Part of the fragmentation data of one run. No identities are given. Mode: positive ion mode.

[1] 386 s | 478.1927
    278.088 / 100.0
    478.192 / 45.7
    181.085 / 35.9
    279.091 / 7.7
    215.077 / 6.8
    232.096 / 5.9
    263.065 / 4.3
    182.088 / 3.5
    280.084 / 3.3
    277.084 / 2.8
    446.165 / 2.3
    201.078 / 1.6
    432.151 / 1.6
    200.070 / 1.2

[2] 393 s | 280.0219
    280.022 / 100.0
    191.016 / 53.5
    238.011 / 48.8
    222.988 / 40.4
    204.024 / 35.8
    221.980 / 27.0
    190.008 / 26.4
    237.003 / 21.7
    149.023 / 14.3
    175.026 / 11.8
    233.027 / 11.6
    189.001 / 10.1
    192.022 / 7.7
    263.015 / 7.5
    205.030 / 7.4
    174.067 / 7.4
    218.003 / 6.8
    177.001 / 5.9
    239.008 / 5.8
    265.002 / 5.7
    247.991 / 5.7
    235.999 / 5.6
    246.987 / 4.7
    240.008 / 4.6
    171.044 / 4.1
    229.031 / 3.6
    203.021 / 3.4
    146.023 / 3.4
    224.983 / 3.3
    252.028 / 3.3
    161.008 / 3.0
    262.011 / 3.0

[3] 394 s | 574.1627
    291.145 / 100.0
    574.163 / 57.9
    284.026 / 41.7
    250.991 / 32.2
    572.147 / 23.7
    572.221 / 13.9
    292.148 / 11.4
    331.129 / 7.0
    123.066 / 6.0
    181.085 / 5.8
    266.015 / 5.5

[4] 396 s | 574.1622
    291.145 / 100.0
    574.163 / 58.6
    284.026 / 54.2
    572.149 / 46.6
    250.991 / 28.8
    292.148 / 17.0
    572.219 / 15.9
    479.149 / 8.5
    181.085 / 7.4
    480.157 / 6.8
    266.016 / 5.6
    286.022 / 4.8
    123.067 / 4.5

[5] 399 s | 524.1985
    324.094 / 100.0
    524.198 / 81.2
    181.086 / 73.6
    232.097 / 13.4
    276.090 / 12.7
    261.082 / 12.2
    309.071 / 10.9
    325.096 / 9.1
    182.089 / 5.2
    492.174 / 5.0
    478.156 / 4.7
    201.079 / 3.5
    291.060 / 3.4
    326.091 / 3.3
    323.090 / 3.2
    464.141 / 2.1
    246.059 / 1.8

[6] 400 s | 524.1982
    324.094 / 100.0
    181.085 / 71.8
    524.198 / 64.1
    276.090 / 13.8
    232.097 / 12.3
    261.083 / 12.1
    309.071 / 10.8
    325.096 / 9.7
    182.089 / 7.8
    492.173 / 5.3
    478.160 / 4.0
    291.060 / 2.9
    326.092 / 2.6
    323.092 / 2.4
    201.077 / 2.2
    464.141 / 2.0
    233.099 / 1.9
    148.051 / 1.5
    462.127 / 1.5
    479.162 / 1.4
    200.072 / 1.4
    494.153 / 1.4
    310.073 / 1.3
    277.093 / 1.3
    213.078 / 1.2
    493.171 / 1.1

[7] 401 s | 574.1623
    291.146 / 100.0
    574.164 / 59.9
    572.148 / 44.9
    284.026 / 41.3
    250.992 / 33.2
    572.219 / 14.9
    292.148 / 13.6
    181.085 / 8.5
    331.132 / 8.3
    540.124 / 8.1
    266.015 / 6.8
    480.160 / 6.7
    123.066 / 6.1
    479.152 / 5.5
    522.112 / 4.0
    269.004 / 4.0
    236.022 / 3.7
    207.024 / 3.7
    252.988 / 3.2
    219.021 / 3.1

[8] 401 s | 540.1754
    540.176 / 100.0
    181.086 / 17.1
    322.061 / 12.6
    492.120 / 12.5
    463.122 / 11.6
    460.148 / 10.2
    525.151 / 7.1
    291.145 / 6.9
    325.048 / 6.6
    232.097 / 5.2

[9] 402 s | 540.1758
    540.175 / 100.0
    181.086 / 24.6
    322.061 / 23.1
    492.119 / 19.0
    463.120 / 18.5
    460.148 / 15.5
    325.047 / 9.9
    525.153 / 9.0
    232.097 / 8.6
    399.177 / 7.0
    465.134 / 5.6
    493.122 / 5.3
    432.153 / 4.3
    354.088 / 4.0
    477.131 / 3.9
    245.034 / 3.6
    464.180 / 3.6
    291.147 / 3.6
    274.038 / 3.5
    340.072 / 3.5
    464.123 / 3.3
    461.150 / 3.1
    478.104 / 3.0
    201.078 / 2.9
    182.088 / 2.7
    307.038 / 2.6
    444.154 / 2.6
    431.147 / 2.6
    259.049 / 2.4
    445.124 / 2.3
    430.139 / 2.2
    292.068 / 2.1
    449.161 / 2.0

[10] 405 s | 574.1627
    291.145 / 100.0
    574.161 / 61.8
    284.025 / 41.8
    250.991 / 29.7
    572.147 / 20.2
    292.148 / 13.4
    123.066 / 6.6
    266.015 / 6.4
    237.029 / 6.2
    222.006 / 4.9
    207.023 / 4.6
    269.003 / 4.2
    181.086 / 4.1
    236.022 / 4.0
    572.219 / 4.0
    286.021 / 3.8
    540.120 / 3.3
    178.026 / 2.9
    251.998 / 2.9
    285.027 / 2.6
    331.132 / 2.6
    252.987 / 2.6
    557.125 / 2.5
    275.114 / 2.5
    480.158 / 2.4
    522.110 / 2.3
    479.149 / 2.2
    173.036 / 2.1
    219.020 / 2.0
    261.099 / 2.0
    249.985 / 1.9
    220.027 / 1.9
    511.123 / 1.8
    524.096 / 1.5
    206.970 / 1.5
    354.033 / 1.4

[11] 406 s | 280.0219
    280.022 / 100.0
    238.011 / 39.4
    191.016 / 38.1
    222.988 / 37.7
    204.024 / 32.2
    190.008 / 24.7
    221.981 / 24.0
    237.004 / 22.5
    233.026 / 11.6
    175.026 / 10.0
    189.001 / 9.4
    205.031 / 7.9
    235.997 / 7.2
    174.067 / 7.2
    264.998 / 5.4
    192.023 / 5.3
    232.020 / 4.8
    200.046 / 4.8
    218.003 / 4.6
    223.983 / 4.5
    239.007 / 4.4
    171.044 / 4.2
    249.975 / 3.8
    177.001 / 3.7
    240.007 / 3.3
    224.983 / 3.1
    149.023 / 2.9
    164.033 / 2.9
    146.023 / 2.6
    193.012 / 2.5
    186.031 / 2.4
    193.989 / 2.3
    199.040 / 2.2
    176.033 / 2.2
    170.038 / 2.1
    252.027 / 2.1

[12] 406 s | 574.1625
    291.145 / 100.0
    284.025 / 58.8
    574.162 / 54.2
    250.991 / 37.4
    292.148 / 15.9
    572.147 / 14.1
    266.015 / 8.2
    286.021 / 5.4
    269.002 / 5.3
    123.066 / 4.6
    252.987 / 3.6
    285.027 / 3.4
    251.996 / 3.3
    220.027 / 3.0
    181.085 / 3.0
    249.985 / 2.8
    219.020 / 2.5
    540.121 / 2.5
    218.012 / 2.4
    237.029 / 2.1
    221.035 / 2.0
    275.115 / 2.0
    207.023 / 1.8
    222.005 / 1.7
    261.097 / 1.7
    572.218 / 1.6
    232.027 / 1.6
    267.021 / 1.6
    283.021 / 1.6
    511.124 / 1.5
    233.035 / 1.5
    276.121 / 1.4
    480.158 / 1.4
    222.042 / 1.4
    230.115 / 1.3
    205.003 / 1.3

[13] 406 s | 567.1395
    291.145 / 100.0
    277.002 / 57.8
    567.138 / 56.2
    243.968 / 48.0
    292.148 / 16.5
    565.125 / 13.9
    258.991 / 8.5
    278.004 / 7.3
    123.066 / 6.4
    181.086 / 6.3
    244.973 / 6.1
    261.977 / 5.1
    278.998 / 5.0
    213.002 / 4.3
    226.010 / 3.6
    211.995 / 3.3

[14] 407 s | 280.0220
    280.022 / 100.0
    238.011 / 41.0
    191.016 / 39.6
    222.988 / 37.6
    204.024 / 31.5
    221.980 / 23.7
    190.008 / 23.3
    237.004 / 22.2
    233.026 / 9.9
    175.026 / 9.2
    189.001 / 9.1
    205.031 / 7.5
    235.997 / 5.9
    174.067 / 5.4
    218.003 / 5.3
    264.999 / 5.2
    192.022 / 5.0
    239.005 / 4.5
    223.981 / 4.3
    249.975 / 4.3
    200.047 / 4.1
    232.019 / 4.0
    240.008 / 3.8
    171.044 / 3.6
    177.001 / 3.0
    224.983 / 2.9
    176.032 / 2.8
    149.023 / 2.7
    252.028 / 2.5
    193.013 / 2.5
    186.031 / 2.3
    142.045 / 2.2
    157.032 / 2.1
    170.036 / 2.1
    158.035 / 2.0
    161.010 / 1.9

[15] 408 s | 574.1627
    291.144 / 100.0
    284.025 / 61.1
    574.162 / 55.3
    250.991 / 39.0
    292.147 / 15.3
    572.147 / 14.6
    266.014 / 8.4
    269.002 / 5.7
    286.021 / 4.7
    123.066 / 4.5
    252.987 / 3.5
    251.996 / 3.4
    285.026 / 3.4
    220.027 / 3.1
    572.220 / 2.7
    219.020 / 2.7
    249.985 / 2.6
    218.012 / 2.5
    181.086 / 2.2
    267.020 / 2.2
    540.120 / 2.0
    232.026 / 1.9
    221.034 / 1.6
    237.029 / 1.6
    275.114 / 1.6
    331.131 / 1.6
    205.003 / 1.5
    222.042 / 1.5
    283.022 / 1.5
    261.097 / 1.5
    206.969 / 1.4
    276.122 / 1.3
    362.128 / 1.3
    511.123 / 1.3
    479.152 / 1.2
    293.149 / 1.2

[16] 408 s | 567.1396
    291.145 / 100.0
    277.002 / 60.4
    567.138 / 53.3
    243.967 / 37.9
    565.123 / 15.1
    292.149 / 13.6
    258.990 / 9.9
    261.978 / 8.4
    244.974 / 6.4
    123.067 / 6.2
    278.997 / 6.1
    278.003 / 5.0
    245.964 / 4.3

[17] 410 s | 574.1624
    291.145 / 100.0
    284.025 / 58.0
    574.162 / 51.2
    572.219 / 48.2
    250.991 / 37.6
    331.131 / 27.2
    572.147 / 26.6
    292.147 / 16.4
    362.127 / 12.9
    359.154 / 12.8
    316.144 / 8.7
    266.015 / 7.7
    317.152 / 7.4
    332.135 / 6.4
    286.023 / 6.3
    269.003 / 5.5
    123.066 / 4.8
    360.162 / 4.8
    181.085 / 4.5
    285.026 / 4.3
    433.179 / 3.8
    389.163 / 3.5
    252.990 / 3.4
    407.173 / 3.2
    432.173 / 3.1
    218.011 / 3.1
    249.985 / 3.1
    363.132 / 3.0
    417.152 / 2.7
    276.124 / 2.5
    463.121 / 2.4
    251.994 / 2.4
    406.165 / 2.3
    405.158 / 2.3
    220.027 / 2.2
    290.137 / 2.2

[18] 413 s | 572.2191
    572.219 / 100.0
    291.145 / 65.3
    362.128 / 61.4
    331.131 / 55.2
    284.026 / 35.7
    250.991 / 29.4
    359.154 / 26.0
    316.144 / 12.9
    317.152 / 12.1
    360.163 / 9.9
    389.165 / 8.8
    363.132 / 8.8
    463.120 / 8.5
    290.138 / 8.5
    407.174 / 7.6
    406.166 / 7.5
    181.086 / 7.4
    570.188 / 7.3
    332.136 / 7.0
    377.150 / 5.2
    266.016 / 4.8

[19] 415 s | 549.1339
    549.132 / 100.0
    268.030 / 22.6
    531.120 / 22.1
    501.071 / 21.1
    469.101 / 12.0
    441.112 / 9.6
    473.077 / 7.0
    502.075 / 6.2
    532.123 / 6.0
    270.026 / 5.2
    359.133 / 4.3

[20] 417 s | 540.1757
    540.175 / 100.0
    181.085 / 33.9
    322.059 / 23.2
    340.070 / 17.4
    463.120 / 16.7
    492.120 / 16.3
    460.146 / 14.6
    325.047 / 11.3
    232.097 / 10.8
    399.175 / 6.8
    432.152 / 5.4

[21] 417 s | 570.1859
    570.185 / 100.0
    181.085 / 42.8
    362.127 / 40.4
    555.163 / 16.6
    506.134 / 15.9
    352.070 / 15.7
    232.096 / 11.9
    291.146 / 9.1
    338.056 / 9.0
    230.081 / 8.0
    493.128 / 7.1
    540.136 / 5.8
    275.043 / 5.5
    507.137 / 5.1
    331.130 / 5.1
    182.089 / 4.9
    463.120 / 4.7
    355.057 / 4.4

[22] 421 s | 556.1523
    556.153 / 100.0
    508.095 / 42.0
    538.142 / 40.0
    476.123 / 21.4
    479.097 / 14.8
    447.125 / 12.8
    477.120 / 9.6
    539.146 / 8.6
    444.152 / 8.1
    509.100 / 7.8
    490.139 / 6.2
    522.111 / 6.0
    494.123 / 4.8
    509.144 / 4.5
    480.100 / 4.4
    510.093 / 4.4
    461.140 / 4.2
    540.140 / 4.1
    448.124 / 3.8
    492.153 / 3.4
    492.101 / 3.4
    462.159 / 2.9
    446.117 / 2.5
    475.114 / 2.5
    478.117 / 2.5
    493.111 / 2.5
    362.145 / 2.4
    415.153 / 2.1
    481.096 / 2.0
    445.156 / 2.0
    458.167 / 2.0
    433.112 / 1.7
    523.118 / 1.7
    460.090 / 1.7
    504.100 / 1.6
    464.073 / 1.6

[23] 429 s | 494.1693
    494.170 / 100.0
    464.123 / 41.2
    479.146 / 15.1
    400.162 / 14.9
    478.139 / 13.2
    418.119 / 6.8
    465.127 / 6.4
    436.129 / 4.5
    460.128 / 4.4
    433.140 / 3.6
    480.148 / 3.6
    448.129 / 3.2
    449.101 / 3.1
    401.162 / 3.0
    466.123 / 3.0
    450.144 / 2.7
    416.155 / 2.4
    432.132 / 2.1
    435.123 / 1.7
    385.136 / 1.2

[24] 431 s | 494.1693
    494.169 / 100.0
    464.123 / 45.0
    400.161 / 17.0
    479.147 / 15.7
    478.139 / 15.6
    465.126 / 7.9
    418.118 / 5.6
    460.129 / 5.3
    436.128 / 5.1
    433.142 / 4.6
    480.146 / 3.7
    449.100 / 3.2
    450.144 / 3.1
    448.128 / 3.1
    432.135 / 3.0
    466.119 / 2.9
    401.163 / 2.9
    416.157 / 2.5
    463.118 / 2.4
    435.123 / 1.7
    461.135 / 1.7
    434.077 / 1.5
    434.116 / 1.5
    385.138 / 1.4
    327.100 / 1.4
    481.142 / 1.2
    437.130 / 1.0
    389.118 / 1.0
    419.123 / 0.9
    326.091 / 0.9
    399.156 / 0.8
    403.093 / 0.8
    450.103 / 0.8
    386.143 / 0.6
    390.123 / 0.6
    446.112 / 0.6

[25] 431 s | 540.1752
    540.175 / 100.0
    340.070 / 84.7
    181.085 / 60.8
    478.155 / 12.7
    277.058 / 7.9
    232.097 / 7.8
    291.059 / 7.1
    341.069 / 7.1
    325.048 / 6.7
    342.066 / 5.0

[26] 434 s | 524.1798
    324.076 / 100.0
    524.180 / 75.2
    181.085 / 55.3
    309.052 / 14.6
    261.065 / 10.9
    325.077 / 10.2
    232.097 / 9.6
    182.089 / 6.2
    326.072 / 4.9
    492.156 / 3.8
    362.146 / 3.3
    494.134 / 2.9
    509.124 / 2.9
    479.148 / 2.7
    201.078 / 2.6
    323.072 / 2.6
    464.125 / 2.2
    310.057 / 1.7
    344.134 / 1.7
    462.106 / 1.7
    478.140 / 1.6
    233.100 / 1.4
    200.070 / 1.3
    148.052 / 1.2
    311.048 / 1.0
    460.181 / 1.0
    493.134 / 1.0

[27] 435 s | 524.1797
    324.076 / 100.0
    524.180 / 70.0
    181.085 / 51.3
    309.052 / 15.2
    261.065 / 11.2
    325.078 / 9.8
    232.096 / 9.4
    326.072 / 5.3
    182.089 / 4.9
    492.154 / 4.0
    323.072 / 2.8
    494.135 / 2.7
    479.147 / 2.7
    310.055 / 2.2
    201.078 / 2.1
    464.123 / 2.1
    478.139 / 1.9
    462.108 / 1.7
    460.182 / 1.4
    448.127 / 1.2
    362.144 / 1.2
    200.069 / 1.2
    508.151 / 1.2
    233.099 / 1.1
    246.041 / 1.1
    493.160 / 1.0

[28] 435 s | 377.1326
    377.133 / 100.0
    331.131 / 17.3
    330.037 / 15.7
    363.017 / 12.4
    375.103 / 5.5

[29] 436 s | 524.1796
    324.076 / 100.0
    524.180 / 65.6
    181.086 / 51.3
    309.052 / 14.5
    261.065 / 10.9
    325.078 / 9.9
    232.097 / 9.5
    182.089 / 5.6
    326.073 / 5.4
    492.155 / 3.8
    323.072 / 2.6
    479.148 / 2.5
    494.135 / 2.2
    201.078 / 2.1
    310.057 / 2.0
    478.140 / 2.0
    464.124 / 1.8
    462.110 / 1.6
    200.071 / 1.5
    460.183 / 1.3
    448.128 / 1.2
    362.144 / 1.2
    493.156 / 1.1
    508.149 / 1.1
    233.099 / 1.1

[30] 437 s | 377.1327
    377.134 / 100.0
    331.133 / 17.6
    330.038 / 12.1
    363.016 / 8.4
    375.106 / 5.5
    331.069 / 5.2
    330.129 / 4.5
    332.137 / 3.9
    359.124 / 3.8

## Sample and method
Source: Burkholderia cenocepacia
Mass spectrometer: impact II
Sample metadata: extract: ethyl acetate; medium: M9 minimal medium; genotype: wild type; strain: J2315; method: positive mode, impact II
Study: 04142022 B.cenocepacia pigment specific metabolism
